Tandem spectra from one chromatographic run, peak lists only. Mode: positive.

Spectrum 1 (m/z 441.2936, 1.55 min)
peaks = [(116.070, 94), (146.060, 97), (158.964, 289), (160.033, 178), (175.034, 261), (188.070, 180), (200.139, 92), (213.124, 634), (226.951, 140), (249.061, 1000), (250.065, 133), (287.043, 131), (305.055, 89), (305.086, 82), (309.085, 198), (315.158, 114), (327.037, 119), (330.142, 152), (370.172, 181), (373.144, 110), (410.132, 114), (441.298, 949)]

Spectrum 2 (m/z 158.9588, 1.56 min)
peaks = [(97.968, 48), (103.053, 185), (105.069, 120), (114.049, 98), (114.988, 59), (115.053, 625), (116.049, 177), (117.056, 1000), (118.062, 54), (129.056, 37), (130.064, 767), (131.070, 122), (132.080, 624), (133.083, 44), (140.049, 48), (140.140, 44), (141.057, 48), (142.066, 263), (143.067, 107), (144.069, 160), (146.098, 49), (157.074, 62)]

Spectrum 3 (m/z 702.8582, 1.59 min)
peaks = [(116.069, 73), (175.034, 350), (205.098, 49), (213.122, 55), (226.951, 46), (227.079, 199), (249.061, 1000), (250.066, 201), (273.118, 57), (286.101, 59), (297.082, 87), (327.087, 49), (370.169, 90), (385.173, 65), (396.111, 65), (423.187, 76), (441.298, 464), (442.117, 79), (442.302, 142), (467.152, 48), (475.129, 88), (701.207, 63)]

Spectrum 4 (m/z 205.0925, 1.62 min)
peaks = [(103.053, 26), (115.053, 343), (116.058, 47), (117.057, 285), (118.064, 1000), (119.067, 88), (130.064, 210), (131.069, 22), (132.080, 240), (133.083, 22), (142.064, 186), (143.072, 392), (144.080, 291), (145.083, 29), (146.059, 763), (147.062, 75), (155.060, 27), (159.092, 96), (170.060, 109), (188.070, 114)]

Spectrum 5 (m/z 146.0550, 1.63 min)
peaks = [(95.059, 25), (101.037, 36), (102.043, 54), (103.052, 133), (104.047, 131), (105.042, 66), (106.062, 25), (114.047, 73), (115.053, 561), (116.057, 122), (117.057, 1000), (118.063, 817), (119.070, 32), (126.046, 43), (127.055, 56), (127.073, 36), (128.050, 175), (128.940, 25), (129.055, 97), (142.065, 39), (143.071, 389), (144.079, 428)]

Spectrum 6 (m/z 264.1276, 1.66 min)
peaks = [(96.043, 66), (97.968, 37), (98.059, 251), (103.020, 46), (105.044, 28), (107.048, 1000), (108.052, 80), (110.071, 140), (112.026, 31), (113.070, 137), (116.070, 65), (119.048, 121), (120.051, 28), (130.086, 31), (136.075, 530), (137.078, 69), (147.043, 29), (154.073, 203), (155.081, 132), (188.107, 41), (261.121, 71), (264.129, 26)]

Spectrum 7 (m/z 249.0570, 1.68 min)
peaks = [(98.060, 29), (103.053, 118), (105.069, 29), (106.064, 212), (108.067, 101), (110.072, 27), (116.070, 44), (120.080, 1000), (121.076, 38), (123.091, 307), (130.064, 68), (132.103, 30), (149.070, 157), (155.118, 34), (158.061, 41), (166.088, 89), (175.033, 35), (193.135, 26), (201.100, 34), (205.133, 132), (206.136, 29), (215.118, 58)]

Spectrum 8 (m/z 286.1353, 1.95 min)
peaks = [(102.053, 34), (104.057, 38), (110.070, 73), (113.961, 38), (116.070, 1000), (117.073, 85), (120.080, 123), (121.083, 208), (127.085, 49), (129.101, 65), (130.085, 37), (141.102, 42), (143.118, 95), (144.101, 43), (146.061, 79), (159.078, 37), (173.092, 286), (183.061, 40), (183.148, 46), (187.106, 39), (188.070, 61), (221.092, 61)]

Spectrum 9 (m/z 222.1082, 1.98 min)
peaks = [(101.022, 490), (103.053, 613), (105.067, 241), (113.046, 581), (115.053, 601), (117.069, 666), (120.080, 444), (128.062, 230), (130.065, 255), (131.048, 881), (131.084, 504), (132.082, 197), (141.069, 854), (143.072, 217), (144.080, 1000), (145.065, 274), (159.081, 466), (169.064, 288), (186.093, 325), (187.077, 248), (191.084, 348), (204.103, 274)]

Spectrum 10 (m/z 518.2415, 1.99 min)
peaks = [(105.064, 75), (107.048, 44), (116.069, 227), (120.080, 37), (136.075, 114), (155.081, 61), (171.076, 42), (189.087, 40), (200.055, 53), (203.066, 76), (215.139, 106), (261.123, 1000), (262.126, 176), (268.093, 53), (281.114, 51), (286.103, 294), (304.114, 209), (357.176, 86), (375.187, 91), (385.172, 173), (403.182, 168), (518.242, 92)]

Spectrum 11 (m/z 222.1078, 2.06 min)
peaks = [(101.022, 500), (103.054, 821), (113.046, 1000), (115.054, 555), (117.058, 207), (117.069, 540), (120.080, 644), (128.062, 356), (129.067, 329), (130.064, 346), (131.049, 534), (131.073, 506), (131.085, 441), (134.096, 371), (141.068, 738), (144.080, 827), (158.096, 279), (159.080, 416), (169.067, 375), (186.091, 348), (187.075, 264), (204.102, 329)]

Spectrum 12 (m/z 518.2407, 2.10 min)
peaks = [(105.064, 36), (107.048, 38), (116.070, 77), (136.075, 156), (154.073, 23), (155.080, 51), (203.066, 31), (215.139, 44), (233.128, 34), (261.123, 1000), (262.126, 125), (286.104, 97), (304.113, 54), (357.175, 27), (375.188, 40), (385.171, 56), (403.183, 39)]

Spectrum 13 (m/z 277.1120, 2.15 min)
peaks = [(103.053, 78), (110.070, 62), (120.080, 1000), (121.083, 89), (130.065, 50), (154.074, 24), (169.133, 34), (186.092, 47), (190.076, 23), (191.086, 82), (192.093, 116), (197.129, 150), (202.078, 24), (203.087, 37), (204.092, 20), (219.080, 23), (220.089, 98), (231.113, 100)]

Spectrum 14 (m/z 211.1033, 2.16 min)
peaks = [(96.043, 373), (96.080, 473), (98.022, 327), (98.058, 830), (98.972, 180), (103.053, 500), (107.048, 283), (109.063, 187), (113.034, 624), (113.107, 827), (114.090, 433), (114.111, 293), (131.048, 850), (133.077, 173), (137.070, 173), (138.126, 537), (141.102, 1000), (142.104, 217), (154.073, 520), (170.153, 267), (181.100, 177), (183.150, 247)]

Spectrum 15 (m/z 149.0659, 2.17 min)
peaks = [(95.057, 43), (96.042, 56), (103.053, 717), (104.051, 102), (105.043, 368), (106.052, 288), (106.064, 221), (106.079, 76), (107.056, 95), (107.070, 117), (108.067, 97), (118.068, 67), (121.073, 106), (122.081, 39), (125.070, 43), (129.053, 39), (131.046, 119), (132.043, 221), (132.067, 56), (133.045, 48), (134.046, 1000), (135.052, 97)]

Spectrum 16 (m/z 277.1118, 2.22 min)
peaks = [(98.059, 98), (100.074, 80), (103.053, 86), (110.070, 128), (115.054, 53), (120.080, 706), (121.083, 88), (124.111, 106), (130.064, 170), (141.138, 60), (154.072, 115), (166.085, 76), (169.133, 171), (191.085, 218), (192.093, 270), (197.128, 1000), (198.131, 123), (202.078, 83), (203.086, 100), (205.101, 57), (220.088, 391), (221.090, 52)]

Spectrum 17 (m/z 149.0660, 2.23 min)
peaks = [(95.048, 183), (96.044, 83), (96.081, 74), (96.959, 87), (97.073, 69), (103.052, 906), (104.048, 289), (105.044, 624), (106.052, 215), (106.064, 208), (107.058, 67), (107.071, 172), (110.058, 92), (122.085, 78), (123.090, 224), (129.045, 69), (131.049, 145), (132.043, 394), (133.075, 172), (134.047, 1000), (135.051, 60), (135.090, 65)]

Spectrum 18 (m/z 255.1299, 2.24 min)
peaks = [(100.074, 43), (104.049, 39), (106.064, 390), (107.048, 53), (107.070, 92), (108.068, 27), (110.071, 23), (120.080, 77), (121.075, 256), (122.080, 26), (123.089, 34), (124.075, 24), (132.044, 71), (133.046, 23), (134.047, 231), (134.083, 40), (135.051, 21), (149.070, 1000), (149.104, 22), (150.073, 73), (167.080, 34), (193.097, 292)]

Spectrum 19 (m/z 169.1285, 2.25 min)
peaks = [(95.058, 146), (103.053, 856), (106.066, 136), (107.056, 87), (107.983, 70), (108.068, 379), (109.087, 111), (110.097, 60), (111.983, 414), (115.055, 229), (120.080, 1000), (121.075, 635), (122.083, 155), (124.112, 181), (125.113, 66), (128.050, 83), (133.075, 83), (138.125, 66), (149.071, 82), (150.087, 107), (153.996, 62), (167.080, 82)]

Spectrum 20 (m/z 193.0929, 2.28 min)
peaks = [(97.038, 29), (98.059, 630), (99.063, 25), (99.091, 30), (100.074, 321), (112.025, 52), (112.111, 26), (124.111, 583), (125.070, 32), (125.114, 28), (126.042, 33), (126.079, 34), (127.086, 45), (137.070, 68), (141.138, 185), (144.044, 27), (152.106, 28), (153.065, 187), (154.073, 1000), (155.078, 40), (169.134, 388), (180.102, 46)]

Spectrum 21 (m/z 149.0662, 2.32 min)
peaks = [(95.048, 306), (102.091, 80), (103.054, 1000), (104.050, 492), (105.046, 428), (106.052, 515), (106.063, 399), (107.054, 146), (107.070, 183), (108.066, 233), (109.074, 113), (112.915, 113), (115.054, 80), (119.005, 106), (121.037, 156), (121.076, 113), (123.093, 120), (131.048, 213), (131.072, 153), (132.044, 219), (134.047, 977), (135.030, 93)]

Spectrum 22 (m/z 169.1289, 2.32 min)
peaks = [(95.059, 57), (96.061, 69), (103.053, 188), (106.063, 78), (107.058, 215), (108.067, 197), (109.069, 83), (111.985, 295), (120.079, 348), (121.075, 1000), (122.081, 329), (123.089, 57), (124.111, 145), (128.048, 65), (128.060, 57), (129.996, 67), (132.043, 65), (134.045, 54), (138.105, 65), (149.073, 99), (153.996, 126), (167.082, 52)]

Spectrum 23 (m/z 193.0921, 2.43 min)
peaks = [(98.059, 741), (99.062, 27), (99.091, 25), (100.075, 372), (110.059, 34), (112.026, 82), (112.111, 35), (113.069, 35), (121.075, 25), (124.111, 646), (125.114, 34), (126.043, 33), (126.078, 42), (127.086, 54), (137.071, 100), (141.138, 207), (152.107, 39), (153.065, 212), (154.073, 1000), (155.079, 52), (169.133, 420), (180.102, 45)]

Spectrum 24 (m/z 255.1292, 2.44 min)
peaks = [(95.059, 32), (106.064, 499), (107.071, 86), (108.067, 23), (110.070, 26), (120.080, 21), (121.075, 267), (122.079, 23), (123.090, 24), (124.075, 21), (132.044, 96), (134.047, 213), (134.083, 67), (134.956, 22), (149.070, 1000), (150.073, 67), (160.064, 21), (193.097, 253), (194.100, 30)]

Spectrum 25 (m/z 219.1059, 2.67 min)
peaks = [(101.022, 28), (103.053, 77), (113.045, 31), (115.053, 59), (116.055, 23), (117.068, 101), (118.065, 30), (120.079, 42), (128.049, 29), (130.064, 38), (131.049, 31), (131.084, 27), (134.956, 41), (141.069, 42), (143.073, 95), (144.080, 1000), (145.084, 127), (155.060, 61), (159.082, 27), (169.065, 30), (171.093, 29), (191.088, 36)]

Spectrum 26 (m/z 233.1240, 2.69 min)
peaks = [(104.052, 55), (105.068, 68), (106.064, 135), (108.068, 140), (110.070, 98), (111.043, 58), (116.069, 100), (121.075, 106), (123.091, 365), (125.070, 1000), (126.074, 133), (129.102, 65), (144.080, 95), (146.059, 58), (149.072, 108), (153.102, 209), (158.030, 63), (159.091, 106), (181.096, 479), (182.100, 173), (205.134, 92), (212.037, 171)]

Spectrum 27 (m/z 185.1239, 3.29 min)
peaks = [(97.064, 164), (97.968, 274), (98.969, 147), (100.930, 164), (107.060, 164), (112.111, 1000), (113.035, 308), (114.091, 588), (115.052, 611), (116.049, 484), (117.055, 202), (118.943, 205), (121.075, 138), (125.070, 352), (128.056, 271), (128.935, 170), (140.106, 409), (142.063, 158), (144.044, 553), (144.078, 141), (157.133, 222), (183.091, 225)]

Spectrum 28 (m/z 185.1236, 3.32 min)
peaks = [(97.063, 146), (97.967, 496), (98.093, 127), (100.932, 162), (112.111, 1000), (113.033, 300), (114.090, 783), (115.053, 321), (116.050, 219), (116.927, 125), (118.064, 465), (125.071, 452), (128.056, 306), (129.057, 117), (130.064, 131), (135.090, 173), (140.106, 290), (143.072, 142), (144.043, 575), (144.078, 123), (160.076, 119), (183.094, 154)]

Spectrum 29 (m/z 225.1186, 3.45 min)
peaks = [(96.042, 68), (98.059, 70), (103.053, 163), (107.049, 111), (108.043, 439), (112.021, 65), (113.045, 94), (115.053, 68), (121.082, 69), (123.054, 76), (125.070, 465), (129.101, 100), (131.087, 65), (134.957, 72), (139.045, 78), (141.070, 120), (144.079, 70), (149.106, 75), (153.995, 150), (158.026, 457), (181.097, 195), (212.038, 1000)]

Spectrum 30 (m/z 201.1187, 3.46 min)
peaks = [(98.059, 917), (100.073, 380), (103.053, 279), (107.049, 968), (110.071, 430), (115.053, 583), (117.069, 418), (118.066, 576), (125.069, 468), (128.058, 297), (132.081, 411), (134.028, 728), (141.136, 506), (143.072, 354), (144.079, 570), (146.059, 1000), (154.071, 785), (155.062, 316), (169.134, 354), (179.082, 279), (188.066, 361), (197.128, 310)]

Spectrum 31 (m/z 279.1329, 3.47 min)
peaks = [(103.020, 51), (103.053, 70), (106.065, 33), (110.069, 58), (116.069, 31), (120.080, 1000), (121.082, 94), (130.085, 49), (136.075, 49), (144.102, 52), (146.060, 44), (149.070, 35), (186.092, 48), (188.070, 47), (191.085, 119), (192.093, 240), (202.078, 79), (203.086, 65), (204.092, 38), (220.088, 256), (221.092, 50), (231.113, 68)]

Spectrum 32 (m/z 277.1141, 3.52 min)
peaks = [(103.019, 77), (103.053, 63), (110.070, 59), (116.070, 35), (120.080, 1000), (121.085, 37), (130.065, 33), (130.086, 44), (131.048, 29), (144.080, 31), (144.101, 38), (186.093, 38), (188.072, 54), (190.075, 33), (191.086, 73), (192.094, 205), (197.129, 32), (202.079, 44), (203.086, 51), (204.094, 34), (220.089, 185), (231.113, 69)]

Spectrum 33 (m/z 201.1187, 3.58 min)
peaks = [(95.060, 386), (98.060, 962), (103.054, 462), (107.050, 392), (108.051, 291), (110.069, 588), (112.023, 354), (115.053, 994), (116.975, 538), (117.060, 418), (118.064, 1000), (120.080, 557), (124.111, 570), (130.065, 525), (132.080, 310), (137.105, 500), (143.072, 551), (144.082, 297), (146.058, 449), (154.073, 513), (176.989, 310), (197.129, 665)]

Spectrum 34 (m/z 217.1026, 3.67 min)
peaks = [(99.043, 132), (101.059, 297), (111.043, 1000), (112.047, 68), (113.059, 250), (127.074, 136), (130.065, 28), (137.058, 24), (144.079, 24), (155.070, 786), (156.073, 62), (157.075, 89), (173.081, 306), (174.084, 27), (174.103, 56), (191.086, 35), (192.090, 20)]

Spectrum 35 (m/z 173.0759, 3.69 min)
peaks = [(99.042, 157), (101.058, 486), (104.047, 117), (107.049, 72), (111.043, 1000), (113.058, 169), (115.054, 95), (117.056, 141), (117.073, 68), (118.066, 115), (127.073, 85), (128.048, 242), (128.061, 217), (128.105, 88), (129.053, 122), (129.069, 98), (130.066, 113), (132.043, 181), (144.081, 68), (155.070, 242), (158.084, 126), (173.079, 150)]

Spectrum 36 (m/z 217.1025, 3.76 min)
peaks = [(96.079, 25), (99.006, 24), (99.043, 131), (101.059, 359), (103.053, 35), (111.043, 1000), (112.047, 45), (113.058, 225), (115.053, 32), (120.079, 22), (127.074, 160), (128.079, 24), (129.053, 21), (134.956, 20), (137.059, 52), (140.051, 35), (155.070, 715), (156.072, 46), (167.062, 32), (168.064, 33), (173.081, 348), (174.086, 35)]

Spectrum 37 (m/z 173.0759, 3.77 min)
peaks = [(99.043, 39), (101.058, 660), (102.062, 36), (111.043, 1000), (112.047, 47), (113.059, 128), (118.063, 59), (123.092, 34), (127.074, 129), (128.050, 44), (128.061, 43), (128.106, 177), (129.054, 93), (129.070, 41), (130.066, 60), (132.043, 73), (132.100, 75), (146.057, 58), (155.070, 488), (156.073, 60), (158.085, 55), (169.077, 137)]

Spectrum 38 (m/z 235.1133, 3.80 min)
peaks = [(99.043, 57), (101.059, 987), (102.062, 47), (111.043, 1000), (112.046, 49), (113.059, 91), (127.075, 70), (129.054, 90), (148.020, 27), (155.070, 459), (156.074, 34), (158.098, 22), (173.081, 456), (174.084, 36), (217.108, 43)]

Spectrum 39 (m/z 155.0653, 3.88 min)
peaks = [(96.030, 141), (97.066, 121), (99.043, 1000), (100.990, 292), (101.058, 176), (107.048, 412), (108.080, 166), (110.047, 221), (111.044, 502), (113.059, 684), (114.065, 121), (116.973, 256), (117.057, 196), (118.063, 211), (126.093, 131), (128.050, 226), (128.066, 166), (132.033, 121), (135.023, 136), (137.009, 156), (143.072, 472), (145.016, 131)]

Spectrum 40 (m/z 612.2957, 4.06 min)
peaks = [(102.054, 28), (116.070, 112), (120.064, 25), (213.124, 1000), (214.127, 114), (227.103, 30), (245.078, 28), (253.128, 24), (302.170, 24), (374.122, 25), (401.238, 25), (440.251, 79), (441.235, 53), (443.248, 24), (547.779, 46), (554.769, 31), (603.294, 51), (603.791, 53), (608.222, 25), (608.292, 26), (609.285, 27), (612.300, 470)]

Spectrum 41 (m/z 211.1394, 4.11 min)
peaks = [(97.064, 31), (98.059, 730), (99.062, 48), (110.059, 38), (112.026, 58), (113.070, 43), (114.090, 302), (125.070, 40), (126.041, 31), (126.078, 47), (127.086, 75), (137.070, 60), (138.127, 482), (139.130, 58), (153.065, 168), (154.073, 1000), (155.078, 89), (155.154, 160), (166.123, 32), (183.149, 342), (184.152, 36), (194.117, 46)]

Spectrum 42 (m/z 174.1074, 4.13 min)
peaks = [(101.003, 91), (102.045, 70), (104.052, 108), (106.062, 125), (109.063, 66), (115.056, 89), (116.061, 87), (117.067, 208), (118.064, 162), (128.049, 421), (128.061, 158), (128.107, 293), (129.046, 70), (130.065, 110), (132.042, 106), (132.081, 83), (132.101, 1000), (134.053, 60), (142.053, 62), (144.073, 77), (146.063, 60), (155.064, 66)]

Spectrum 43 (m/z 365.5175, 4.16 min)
peaks = [(102.054, 22), (116.070, 94), (129.102, 21), (136.061, 186), (148.061, 193), (196.094, 1000), (197.098, 51), (204.124, 688), (205.127, 81), (213.123, 27), (217.083, 31), (360.690, 26), (362.170, 21), (362.198, 22)]

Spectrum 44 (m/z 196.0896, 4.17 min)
peaks = [(98.059, 222), (100.075, 95), (103.053, 219), (107.059, 235), (120.080, 191), (121.075, 223), (122.083, 266), (123.091, 299), (124.110, 150), (128.060, 154), (129.069, 315), (130.064, 217), (135.090, 117), (136.098, 97), (149.106, 1000), (150.111, 99), (154.068, 196), (155.075, 100), (158.083, 132), (164.108, 174), (181.075, 193), (182.083, 438)]

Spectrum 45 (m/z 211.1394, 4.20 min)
peaks = [(96.043, 26), (98.059, 695), (99.062, 33), (110.059, 31), (112.025, 44), (113.070, 46), (114.090, 329), (125.069, 29), (126.041, 25), (126.077, 42), (127.086, 65), (137.070, 62), (138.127, 468), (139.130, 46), (153.065, 138), (154.073, 1000), (155.078, 105), (155.154, 217), (166.122, 44), (183.149, 404), (184.152, 43), (194.118, 39)]

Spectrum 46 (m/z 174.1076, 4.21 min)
peaks = [(103.053, 235), (104.049, 68), (107.047, 57), (115.053, 128), (117.068, 81), (118.063, 134), (119.932, 61), (121.076, 80), (123.092, 55), (128.049, 249), (128.106, 190), (129.044, 70), (129.067, 62), (130.065, 80), (132.044, 266), (132.070, 62), (132.101, 1000), (140.051, 83), (142.052, 147), (157.074, 282), (158.079, 170), (160.062, 78)]

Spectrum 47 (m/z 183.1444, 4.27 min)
peaks = [(115.053, 1000), (116.056, 102), (128.062, 27), (129.068, 21), (140.049, 60), (141.056, 46), (142.064, 126), (154.065, 50), (155.072, 21), (167.060, 22), (168.069, 122), (181.076, 40)]

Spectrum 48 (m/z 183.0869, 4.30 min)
peaks = [(115.053, 1000), (116.056, 90), (140.049, 67), (141.056, 42), (142.064, 134), (154.064, 34), (155.072, 21), (167.061, 37), (168.068, 148), (181.077, 24)]

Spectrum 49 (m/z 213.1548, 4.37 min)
peaks = [(95.071, 35), (96.079, 48), (98.059, 1000), (99.062, 55), (110.059, 103), (112.026, 43), (114.090, 921), (115.093, 80), (126.078, 31), (127.086, 103), (138.127, 612), (139.131, 78), (153.065, 88), (154.073, 471), (155.077, 32), (155.154, 100), (166.123, 69), (167.154, 31), (183.149, 279), (184.152, 30), (194.118, 64), (211.144, 877)]

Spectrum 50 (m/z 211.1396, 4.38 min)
peaks = [(95.071, 26), (96.079, 33), (98.059, 1000), (99.062, 55), (110.059, 88), (114.090, 764), (115.093, 47), (125.071, 38), (126.078, 26), (127.086, 116), (137.070, 30), (138.127, 596), (139.130, 62), (153.066, 75), (154.073, 400), (155.077, 34), (155.154, 96), (166.123, 63), (167.154, 31), (183.149, 284), (184.153, 33), (194.117, 54)]

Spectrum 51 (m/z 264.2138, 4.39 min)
peaks = [(100.074, 28), (114.090, 1000), (115.094, 65), (132.101, 22), (142.086, 560), (143.088, 38), (150.129, 162), (185.165, 182), (186.168, 22), (196.134, 52), (202.192, 138), (213.160, 338), (214.163, 35), (262.098, 22)]

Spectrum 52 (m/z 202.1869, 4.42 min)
peaks = [(103.052, 120), (104.049, 128), (105.043, 130), (106.064, 1000), (107.069, 251), (108.066, 153), (117.056, 169), (118.065, 245), (119.062, 110), (121.074, 302), (132.044, 184), (132.079, 138), (134.047, 404), (137.105, 161), (142.063, 130), (143.069, 138), (146.061, 220), (149.072, 499), (157.077, 243), (159.091, 135), (199.123, 156), (199.157, 138)]

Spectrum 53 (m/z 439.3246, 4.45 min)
peaks = [(98.096, 37), (110.070, 76), (116.070, 458), (117.073, 39), (120.080, 98), (129.101, 47), (141.102, 45), (155.117, 51), (183.112, 57), (185.093, 94), (185.129, 33), (200.139, 60), (201.124, 67), (211.108, 76), (211.145, 212), (213.088, 126), (213.124, 1000), (214.127, 117), (229.152, 35), (231.171, 190), (233.126, 54), (437.237, 372)]

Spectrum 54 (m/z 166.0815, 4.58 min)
peaks = [(95.048, 27), (103.053, 1000), (104.057, 83), (105.045, 58), (107.048, 39), (118.065, 37), (120.080, 957), (121.083, 110)]

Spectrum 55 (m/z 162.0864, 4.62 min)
peaks = [(96.078, 34), (102.046, 68), (103.053, 944), (104.056, 83), (105.046, 78), (105.071, 46), (107.059, 57), (112.038, 45), (114.987, 46), (115.054, 63), (116.049, 114), (117.058, 80), (118.061, 75), (120.080, 1000), (121.077, 57), (123.000, 44), (124.976, 33), (130.062, 72), (143.062, 49), (144.045, 48), (144.079, 46), (147.947, 35)]

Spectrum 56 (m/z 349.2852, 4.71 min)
peaks = [(114.090, 165), (115.021, 72), (116.069, 158), (129.102, 83), (132.047, 85), (142.086, 170), (144.080, 96), (184.075, 105), (186.092, 209), (187.075, 146), (188.071, 101), (204.102, 366), (218.118, 60), (222.113, 277), (246.113, 437), (259.249, 67), (264.122, 59), (290.120, 58), (294.116, 233), (318.114, 91), (336.126, 1000), (337.129, 135)]

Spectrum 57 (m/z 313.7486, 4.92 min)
peaks = [(100.074, 56), (114.090, 365), (116.070, 87), (120.079, 60), (123.055, 54), (128.106, 91), (142.085, 287), (143.121, 133), (171.149, 139), (185.164, 230), (188.175, 51), (196.133, 159), (199.162, 345), (202.192, 267), (213.160, 1000), (214.163, 59), (220.167, 74), (254.197, 57), (269.702, 174), (270.205, 66), (284.233, 61), (312.228, 614)]

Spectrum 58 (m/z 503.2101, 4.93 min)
peaks = [(116.070, 68), (129.101, 29), (130.064, 78), (146.059, 24), (148.060, 29), (159.092, 40), (173.056, 28), (183.092, 98), (184.076, 489), (185.079, 74), (188.071, 67), (199.108, 22), (213.123, 57), (229.097, 1000), (230.101, 107), (257.092, 42), (283.144, 46), (328.165, 26), (356.159, 22), (390.181, 56), (503.214, 40)]

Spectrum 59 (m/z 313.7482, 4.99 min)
peaks = [(114.090, 890), (115.094, 62), (116.070, 22), (130.064, 20), (142.086, 1000), (143.089, 74), (143.121, 42), (150.130, 25), (171.149, 396), (172.153, 40), (184.076, 22), (185.165, 74), (196.133, 69), (199.144, 117), (202.191, 280), (203.194, 30), (213.160, 248), (220.168, 27), (227.175, 61), (255.170, 61), (269.702, 54), (312.228, 250)]

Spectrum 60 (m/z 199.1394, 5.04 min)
peaks = [(97.075, 167), (97.942, 136), (98.059, 327), (100.075, 253), (100.990, 156), (106.064, 300), (107.061, 198), (108.081, 276), (115.055, 179), (124.111, 564), (128.064, 144), (130.064, 226), (152.073, 156), (153.063, 152), (154.073, 1000), (155.059, 218), (155.084, 249), (169.135, 206), (182.083, 284), (196.099, 140), (197.107, 650), (197.132, 152)]

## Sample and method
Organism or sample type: Photorhabdus or Xenorhabdus
MS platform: impact
Study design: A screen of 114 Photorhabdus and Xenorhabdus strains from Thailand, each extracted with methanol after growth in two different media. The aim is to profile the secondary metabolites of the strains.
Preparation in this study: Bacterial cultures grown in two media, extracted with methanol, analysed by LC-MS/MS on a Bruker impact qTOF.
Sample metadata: method: Bruker impact qTOF LC-MS/MS; extract: methanol; material: bacterial culture extract
Title: PhotoXeno Thai screen
